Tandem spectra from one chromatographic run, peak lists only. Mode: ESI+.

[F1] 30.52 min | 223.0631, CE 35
182.9974 (11), 208.0397 (100), 210.0781 (9)

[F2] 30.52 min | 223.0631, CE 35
183.9780 (4), 209.0593 (100), 211.0963 (10)

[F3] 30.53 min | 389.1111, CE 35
133.1171 (3), 149.1297 (16), 166.8759 (8), 222.9817 (7), 281.1353 (5), 297.1234 (100), 308.2423 (2), 313.1548 (3), 325.0803 (10), 326.1227 (5), 343.0170 (12), 347.8434 (6), 353.3245 (5), 370.0338 (3), 371.0748 (26), 372.1034 (7)

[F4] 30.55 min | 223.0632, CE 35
182.9428 (3), 207.1109 (100), 208.1460 (19), 209.0485 (9), 210.0368 (2)

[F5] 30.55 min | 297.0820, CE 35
279.2501 (4), 281.0906 (100)

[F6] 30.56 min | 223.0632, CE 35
182.9218 (12), 207.1103 (7), 208.0919 (100), 210.1413 (10)

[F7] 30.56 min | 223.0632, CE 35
184.0889 (3), 207.1037 (2), 209.0235 (100), 211.0689 (9)

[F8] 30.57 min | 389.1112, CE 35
151.1150 (3), 167.0962 (6), 223.2095 (5), 281.1416 (5), 296.9028 (100), 325.1685 (13), 326.2596 (9), 342.9708 (9), 347.6929 (6), 353.0937 (7), 365.7624 (3), 368.3673 (3), 371.2871 (6), 372.3416 (4), 380.1527 (2)

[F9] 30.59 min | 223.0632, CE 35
182.9239 (3), 207.1117 (100), 208.0943 (20), 209.0475 (10), 210.0838 (2)

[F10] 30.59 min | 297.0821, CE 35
279.1452 (4), 281.0937 (100)

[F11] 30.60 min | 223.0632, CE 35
182.9511 (12), 208.0977 (100), 210.1565 (8)

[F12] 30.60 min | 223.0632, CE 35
184.0634 (3), 207.1597 (2), 208.2623 (4), 209.0894 (100), 211.0885 (9)

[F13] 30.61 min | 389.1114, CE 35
133.1073 (2), 149.1246 (11), 166.8824 (11), 223.2634 (10), 283.1260 (2), 296.9484 (100), 325.0443 (8), 326.2323 (4), 343.1179 (4), 344.0201 (2), 347.6623 (5), 353.0611 (2), 370.3003 (2), 371.1627 (31), 380.2325 (3)

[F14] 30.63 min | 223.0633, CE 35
183.0141 (3), 207.0692 (100), 208.0885 (20), 209.0552 (10), 210.0481 (2)

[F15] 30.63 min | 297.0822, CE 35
279.2256 (3), 281.0839 (100)

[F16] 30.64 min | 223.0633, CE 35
182.9999 (11), 207.2140 (9), 208.0789 (100), 210.0569 (10)

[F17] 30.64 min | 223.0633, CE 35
184.0937 (3), 207.0902 (2), 209.0566 (100), 211.1107 (9)

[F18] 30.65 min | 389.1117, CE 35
133.0623 (3), 149.1478 (11), 167.0018 (6), 223.1128 (7), 281.1054 (7), 296.9448 (100), 325.2101 (9), 326.1124 (3), 343.0165 (5), 344.0922 (5), 348.0210 (3), 348.9209 (2), 353.1262 (7), 370.1669 (2), 371.0604 (20), 371.9444 (7)

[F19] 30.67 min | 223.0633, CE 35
183.0299 (2), 207.1240 (100), 208.0942 (17), 209.0636 (9), 210.0461 (2)

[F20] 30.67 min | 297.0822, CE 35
279.2733 (4), 281.0446 (100)

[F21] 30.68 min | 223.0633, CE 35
182.9746 (11), 207.0641 (6), 208.1173 (100), 210.0040 (10)

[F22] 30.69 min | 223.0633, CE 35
184.1617 (3), 207.1880 (2), 209.0842 (100), 210.9207 (11)

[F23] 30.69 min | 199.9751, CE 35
74.1527 (8), 100.1380 (3), 158.9287 (100), 176.8087 (3)

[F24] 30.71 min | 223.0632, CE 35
182.9546 (3), 207.1101 (100), 208.0932 (19), 209.0595 (10), 210.1257 (2)

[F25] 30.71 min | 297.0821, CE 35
279.3934 (3), 281.0787 (100)

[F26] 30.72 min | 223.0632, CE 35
182.9516 (13), 207.1095 (6), 208.0928 (100), 210.0230 (10)

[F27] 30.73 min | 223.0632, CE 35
184.0386 (4), 209.0459 (100), 211.1271 (10)

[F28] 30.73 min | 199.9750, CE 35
74.0563 (7), 100.1334 (3), 159.0383 (100), 176.9538 (4)

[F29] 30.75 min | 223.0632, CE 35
183.0373 (3), 207.0514 (100), 208.1466 (21), 209.1026 (9)

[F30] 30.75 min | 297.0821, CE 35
279.2353 (4), 281.0609 (100)

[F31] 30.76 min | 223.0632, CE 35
183.0445 (11), 207.1927 (9), 208.0730 (100), 210.0583 (9)

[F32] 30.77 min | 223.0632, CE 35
184.0582 (3), 207.2145 (2), 208.1837 (2), 209.0633 (100), 211.1850 (8)

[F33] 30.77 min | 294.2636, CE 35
231.2391 (2), 249.0888 (100), 253.0088 (5), 253.8982 (3), 276.1862 (6)

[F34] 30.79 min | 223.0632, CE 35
182.9580 (3), 207.0864 (100), 208.0469 (20), 209.0732 (10)

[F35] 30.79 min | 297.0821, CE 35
279.1835 (3), 281.0596 (100)

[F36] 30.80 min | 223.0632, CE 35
182.9707 (14), 207.0945 (6), 208.0565 (100), 210.1266 (8)

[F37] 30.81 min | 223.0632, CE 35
183.9795 (3), 209.0732 (100), 211.1315 (10)

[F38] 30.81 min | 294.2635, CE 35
231.0582 (4), 249.2037 (100), 252.9660 (7), 254.0650 (5), 276.2235 (8)

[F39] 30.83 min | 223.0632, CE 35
182.9810 (3), 207.0568 (100), 208.0921 (19), 209.0753 (10)

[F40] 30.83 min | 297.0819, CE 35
279.2432 (3), 281.0959 (100)

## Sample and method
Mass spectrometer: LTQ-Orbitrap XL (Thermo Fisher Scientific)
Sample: blank injection
Data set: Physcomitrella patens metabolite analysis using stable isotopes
